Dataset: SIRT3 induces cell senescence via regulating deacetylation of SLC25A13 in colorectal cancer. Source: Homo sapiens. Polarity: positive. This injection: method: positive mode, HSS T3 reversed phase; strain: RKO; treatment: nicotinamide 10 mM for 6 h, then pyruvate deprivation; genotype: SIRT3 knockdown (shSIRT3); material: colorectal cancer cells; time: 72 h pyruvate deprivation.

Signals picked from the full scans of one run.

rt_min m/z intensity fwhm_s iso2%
1.33 114.0731 8.3e5 10 -
1.33 108.0113 5.7e5 4 -
1.34 382.8636 4.7e6 6 -
1.34 85.0286 3.8e6 11 -
1.34 221.1849 3.4e6 3 -
1.34 247.0565 3.2e6 4 -
1.34 269.0383 3.0e6 3 -
1.34 278.8794 2.5e6 8 -
1.34 87.0443 2.2e6 12 -
1.34 87.0805 2.1e6 8 -
1.34 387.9759 1.9e6 3 -
1.34 100.0393 1.8e6 8 -
1.34 116.9945 1.4e6 5 -
1.34 291.0200 1.3e6 5 -
1.34 529.9159 1.3e6 3 -
1.34 425.9313 1.2e6 4 -
1.34 313.0277 1.1e6 6 -
1.34 573.8793 1.1e6 3 -
1.34 469.8955 9.9e5 4 -
1.34 191.0307 9.5e5 6 -
1.34 98.9872 9.3e5 4 -
1.34 153.0751 8.4e5 3 -
1.34 314.9600 7.7e5 5 -
1.34 424.9571 7.2e5 5 -
1.34 135.0647 6.9e5 3 -
1.36 123.0549 3.6e6 6 -
1.36 283.0174 3.2e6 8 -
1.36 233.0620 2.7e6 5 -
1.36 212.0420 2.5e6 6 -
1.36 240.9237 2.1e6 4 -
1.36 155.0097 1.7e6 3 -
1.36 196.9602 1.7e6 4 -
1.36 249.0704 1.4e6 3 -
1.36 138.0676 1.3e6 3 -
1.36 219.0464 1.2e6 5 -
1.36 398.8374 1.2e6 5 -
1.36 122.0697 1.2e6 6 -
1.36 502.8218 1.1e6 4 -
1.36 100.9884 1.0e6 5 -
1.36 336.9418 1.0e6 8 -
1.36 391.9218 8.9e5 6 -
1.36 261.0356 8.7e5 4 -
1.36 346.0257 8.0e5 4 -
1.36 234.0238 7.9e5 5 -
1.36 360.8818 7.4e5 4 -
1.36 94.0653 7.0e5 5 -
1.36 480.8401 6.7e5 3 -
1.36 256.8975 6.0e5 4 -
1.36 216.0134 5.5e5 4 -
1.36 589.8528 4.6e5 3 -
1.36 402.9755 4.5e5 4 -
1.36 129.1270 4.5e5 3 -
1.36 111.0803 3.8e5 5 -
1.36 80.9738 3.6e5 3 -
1.37 173.0202 3.1e6 5 -
1.37 324.0437 2.4e6 5 -
1.37 144.1013 1.8e6 4 -
1.37 176.9916 1.6e6 3 -
1.37 302.0619 1.6e6 3 -
1.37 284.0514 1.1e6 5 -
1.37 304.9991 1.1e6 7 -
1.37 232.9576 8.2e5 8 -
1.37 404.8456 7.4e5 4 -
1.37 135.0799 6.2e5 3 -
1.37 249.0359 5.6e5 3 -
1.37 332.0723 5.4e5 6 -
1.37 125.0229 5.1e5 7 -
1.37 139.1111 4.7e5 3 -
1.37 221.1527 4.3e5 5 -
1.39 112.9997 3.5e6 7 -
1.39 216.9838 2.8e6 12 -
1.39 222.0961 2.2e6 6 -
1.39 253.0070 2.0e6 6 -
1.39 123.0742 1.8e6 5 -
1.39 186.9994 1.8e6 6 -
1.39 320.8639 1.6e6 3 -
1.39 309.1275 1.5e6 3 -
1.39 140.0812 1.4e6 5 -
1.39 258.8640 1.4e6 16 -
1.39 189.0151 1.4e6 4 -
1.39 81.0450 1.1e6 6 -
1.39 284.8872 1.1e6 4 -
1.39 342.8457 1.1e6 3 -
1.39 260.1955 8.6e5 3 -
1.39 360.0667 7.4e5 3 -
1.39 140.9941 7.2e5 7 -
1.39 357.0537 6.6e5 7 -
1.39 146.0428 6.6e5 3 -
1.39 119.0849 5.2e5 11 -
1.39 243.0251 4.9e5 5 -
1.39 91.0391 3.5e5 7 -
1.40 279.1171 4.2e6 4 -
1.40 252.1065 3.2e6 4 -
1.40 86.0966 2.2e6 5 -
1.40 365.1033 1.8e6 7 -
1.40 222.0338 1.7e6 5 -
1.40 266.1078 1.5e6 5 -
1.40 260.0517 1.4e6 6 -
1.40 121.0645 1.0e6 24 -
1.40 168.9888 8.5e5 4 -
